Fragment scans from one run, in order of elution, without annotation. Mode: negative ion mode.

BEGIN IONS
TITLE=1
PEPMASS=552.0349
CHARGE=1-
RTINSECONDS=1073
141.0171 100
142.0204 39
59.0133 28
60.0166 5
END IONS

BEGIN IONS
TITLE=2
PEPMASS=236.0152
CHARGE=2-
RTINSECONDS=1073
154.0124 100
71.0134 5
END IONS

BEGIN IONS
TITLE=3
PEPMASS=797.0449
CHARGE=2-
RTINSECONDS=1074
141.0171 100
386.9431 17
59.0133 14
223.0202 9
304.9398 6
END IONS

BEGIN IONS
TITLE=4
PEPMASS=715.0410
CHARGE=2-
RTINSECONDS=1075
141.0171 100
59.0133 15
386.9431 6
223.0202 6
304.9399 4
END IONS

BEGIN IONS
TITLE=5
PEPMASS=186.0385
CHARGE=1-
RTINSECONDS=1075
104.0354 100
74.0244 15
END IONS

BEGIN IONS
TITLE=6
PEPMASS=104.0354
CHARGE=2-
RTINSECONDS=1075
74.0244 100
104.0354 33
72.0088 6
END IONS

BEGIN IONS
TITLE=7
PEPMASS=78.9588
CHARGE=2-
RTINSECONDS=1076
78.9588 100
62.9637 1
END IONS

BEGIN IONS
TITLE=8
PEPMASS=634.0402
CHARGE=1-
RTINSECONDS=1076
141.0171 100
142.0204 33
59.0133 24
223.0202 3
END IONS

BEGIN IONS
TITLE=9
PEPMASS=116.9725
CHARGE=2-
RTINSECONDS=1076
59.0133 100
73.0292 34
116.9726 14
END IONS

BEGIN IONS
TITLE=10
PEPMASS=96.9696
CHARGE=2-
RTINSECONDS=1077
78.9588 100
96.9696 23
END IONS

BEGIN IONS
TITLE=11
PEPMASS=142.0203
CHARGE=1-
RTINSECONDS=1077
59.0133 100
60.0167 97
END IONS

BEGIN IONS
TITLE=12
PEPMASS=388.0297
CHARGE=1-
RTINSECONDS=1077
141.0171 100
59.0133 79
142.0204 66
60.0167 19
END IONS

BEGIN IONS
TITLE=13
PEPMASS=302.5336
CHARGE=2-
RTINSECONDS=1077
111.0201 100
78.9588 84
158.9256 51
282.0386 49
96.9697 39
176.9360 16
272.9572 14
300.0492 11
341.9792 10
362.0053 7
262.0122 6
244.0017 5
260.8926 5
563.0693 4
END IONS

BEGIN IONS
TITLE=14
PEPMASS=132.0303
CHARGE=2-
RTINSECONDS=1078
88.0403 100
132.0304 51
115.0038 28
71.0135 11
114.0198 6
END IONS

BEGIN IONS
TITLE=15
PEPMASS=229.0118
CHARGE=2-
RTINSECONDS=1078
78.9588 100
96.9697 34
138.9804 16
211.0016 13
END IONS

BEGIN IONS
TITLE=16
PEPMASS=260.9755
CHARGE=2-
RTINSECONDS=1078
96.9697 100
78.9588 25
178.9729 9
59.0133 3
END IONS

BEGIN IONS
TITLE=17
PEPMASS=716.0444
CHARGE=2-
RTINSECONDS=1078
141.0171 100
142.0204 28
59.0133 17
223.0201 5
END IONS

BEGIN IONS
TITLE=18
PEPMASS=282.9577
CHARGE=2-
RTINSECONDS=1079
78.9588 100
200.9549 74
59.0133 38
END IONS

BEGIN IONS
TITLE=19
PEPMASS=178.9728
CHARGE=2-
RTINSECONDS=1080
96.9696 100
78.9588 23
END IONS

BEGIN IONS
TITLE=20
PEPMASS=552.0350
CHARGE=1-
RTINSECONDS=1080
141.0171 100
142.0204 41
59.0133 29
60.0166 5
END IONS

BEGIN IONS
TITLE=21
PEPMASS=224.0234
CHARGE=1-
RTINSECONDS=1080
59.0133 100
60.0167 49
142.0204 24
141.0171 11
104.0354 4
96.9697 4
END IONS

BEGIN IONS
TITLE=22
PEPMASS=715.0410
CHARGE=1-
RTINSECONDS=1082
141.0171 100
59.0133 15
223.0202 6
386.9432 4
END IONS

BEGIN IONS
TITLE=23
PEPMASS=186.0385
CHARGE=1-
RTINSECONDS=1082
104.0354 100
74.0244 15
END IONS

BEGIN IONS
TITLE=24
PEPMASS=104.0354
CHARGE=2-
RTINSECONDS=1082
74.0244 100
104.0354 35
72.0088 5
END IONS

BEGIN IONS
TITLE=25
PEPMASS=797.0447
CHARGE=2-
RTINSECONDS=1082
141.0171 100
59.0133 13
386.9431 10
223.0202 9
304.9398 3
END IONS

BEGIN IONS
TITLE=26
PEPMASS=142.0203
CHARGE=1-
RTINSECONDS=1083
59.0133 100
60.0167 98
END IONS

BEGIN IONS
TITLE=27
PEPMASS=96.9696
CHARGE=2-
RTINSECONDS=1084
78.9588 100
96.9696 22
END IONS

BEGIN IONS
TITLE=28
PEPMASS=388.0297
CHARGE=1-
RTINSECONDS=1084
141.0171 100
59.0133 82
142.0204 68
60.0167 18
END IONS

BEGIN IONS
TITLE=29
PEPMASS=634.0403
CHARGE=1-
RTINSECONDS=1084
141.0171 100
142.0204 32
59.0133 23
223.0202 3
60.0166 3
END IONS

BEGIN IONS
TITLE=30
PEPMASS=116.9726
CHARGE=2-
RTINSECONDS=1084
59.0133 100
73.0292 29
116.9726 10
END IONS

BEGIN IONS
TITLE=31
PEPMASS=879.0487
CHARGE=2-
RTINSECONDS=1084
141.0171 100
223.0203 27
386.9434 21
305.0235 17
468.9463 17
550.9489 5
END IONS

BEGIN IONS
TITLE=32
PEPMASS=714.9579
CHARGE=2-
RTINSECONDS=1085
141.0171 100
59.0133 15
223.0202 6
386.9433 3
END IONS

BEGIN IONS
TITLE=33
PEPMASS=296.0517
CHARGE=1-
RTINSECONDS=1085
214.0488 100
140.0120 48
152.9960 15
78.9588 14
END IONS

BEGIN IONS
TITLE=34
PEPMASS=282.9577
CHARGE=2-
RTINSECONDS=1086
78.9588 100
200.9549 77
59.0133 37
141.0170 3
118.9696 3
END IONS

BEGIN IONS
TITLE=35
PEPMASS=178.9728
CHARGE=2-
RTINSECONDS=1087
96.9696 100
78.9588 21
END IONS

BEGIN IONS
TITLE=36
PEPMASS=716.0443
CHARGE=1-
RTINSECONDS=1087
141.0171 100
142.0204 29
59.0133 18
223.0202 5
END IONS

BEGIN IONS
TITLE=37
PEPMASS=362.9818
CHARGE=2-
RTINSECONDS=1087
116.9726 100
141.0171 8
59.0133 7
END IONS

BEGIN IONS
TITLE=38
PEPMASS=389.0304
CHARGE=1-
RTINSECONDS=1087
141.0171 100
59.0133 90
143.0212 55
142.0204 22
61.0176 19
60.0166 8
225.0494 3
END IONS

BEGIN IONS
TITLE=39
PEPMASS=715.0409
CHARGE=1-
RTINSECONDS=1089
141.0171 100
59.0133 14
223.0202 6
END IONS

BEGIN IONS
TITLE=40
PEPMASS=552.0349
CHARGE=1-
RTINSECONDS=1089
141.0171 100
142.0204 40
59.0133 28
60.0166 5
END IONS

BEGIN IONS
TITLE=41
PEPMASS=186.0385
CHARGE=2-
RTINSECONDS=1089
104.0354 100
74.0244 15
END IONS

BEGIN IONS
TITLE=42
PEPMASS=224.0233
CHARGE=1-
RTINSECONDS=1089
59.0133 100
60.0167 50
142.0204 25
141.0171 14
END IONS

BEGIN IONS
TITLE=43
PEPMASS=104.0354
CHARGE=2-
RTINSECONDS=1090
74.0244 100
104.0354 37
72.0087 8
END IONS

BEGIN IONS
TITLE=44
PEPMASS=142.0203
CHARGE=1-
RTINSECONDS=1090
59.0133 100
60.0167 98
END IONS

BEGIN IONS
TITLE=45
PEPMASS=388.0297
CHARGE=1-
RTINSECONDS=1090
141.0171 100
59.0133 79
142.0204 66
60.0167 19
END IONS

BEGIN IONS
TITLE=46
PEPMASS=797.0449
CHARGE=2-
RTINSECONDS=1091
141.0171 100
59.0133 13
223.0202 9
386.9431 7
END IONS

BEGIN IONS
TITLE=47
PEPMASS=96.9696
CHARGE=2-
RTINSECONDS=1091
78.9588 100
96.9696 22
END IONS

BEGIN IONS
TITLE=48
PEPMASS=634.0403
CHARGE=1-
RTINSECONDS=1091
141.0171 100
142.0204 33
59.0133 23
223.0201 3
60.0167 3
END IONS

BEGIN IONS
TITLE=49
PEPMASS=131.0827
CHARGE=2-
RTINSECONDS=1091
131.0827 100
114.0197 11
113.0357 8
70.0294 3
87.0562 3
74.0244 3
95.0249 2
91.6323 2
72.0087 2
83.0612 2
58.0293 1
71.0247 1
113.0721 1
85.0769 1
END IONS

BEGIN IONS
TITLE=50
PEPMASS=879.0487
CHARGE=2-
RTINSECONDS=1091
141.0171 100
223.0202 11
386.9431 9
305.0233 4
END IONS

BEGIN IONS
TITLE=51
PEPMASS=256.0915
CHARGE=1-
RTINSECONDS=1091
131.0827 100
174.0886 12
END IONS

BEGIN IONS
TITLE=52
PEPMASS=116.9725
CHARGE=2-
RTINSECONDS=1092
59.0133 100
73.0291 21
116.9727 14
END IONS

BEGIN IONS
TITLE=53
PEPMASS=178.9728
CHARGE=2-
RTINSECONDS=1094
96.9696 100
78.9588 22
END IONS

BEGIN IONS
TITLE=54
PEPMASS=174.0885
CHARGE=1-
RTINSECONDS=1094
131.0827 100
END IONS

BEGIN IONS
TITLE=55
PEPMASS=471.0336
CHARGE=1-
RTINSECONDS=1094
141.0171 100
59.0133 57
143.0212 42
142.0204 20
61.0176 9
60.0166 6
END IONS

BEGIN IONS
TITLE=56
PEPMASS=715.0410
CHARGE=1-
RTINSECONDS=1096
141.0171 100
59.0133 14
223.0202 6
END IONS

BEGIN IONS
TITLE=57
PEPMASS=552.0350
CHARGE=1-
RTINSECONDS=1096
141.0171 100
142.0204 41
59.0133 26
60.0166 5
END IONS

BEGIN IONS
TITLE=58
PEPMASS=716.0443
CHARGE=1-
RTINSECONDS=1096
141.0171 100
142.0204 28
59.0133 16
223.0202 5
END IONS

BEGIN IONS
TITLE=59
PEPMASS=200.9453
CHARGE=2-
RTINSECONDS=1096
59.0133 100
118.9421 24
78.9588 14
200.9454 11
END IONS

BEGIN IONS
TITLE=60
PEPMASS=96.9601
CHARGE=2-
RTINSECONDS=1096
96.9601 100
78.9588 47
79.9571 3
END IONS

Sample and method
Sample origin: Mus musculus
Mass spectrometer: Thermo Exactive Plus Orbitrap
Time: 9 h
Genotype: wild type
Method: HILIC, negative mode
Treatment: LPS
Material: bone marrow-derived macrophages
Sample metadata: chromatography: HILIC; XBridge BEH Amide (150 x 2.1mm, 2.5um)
Project: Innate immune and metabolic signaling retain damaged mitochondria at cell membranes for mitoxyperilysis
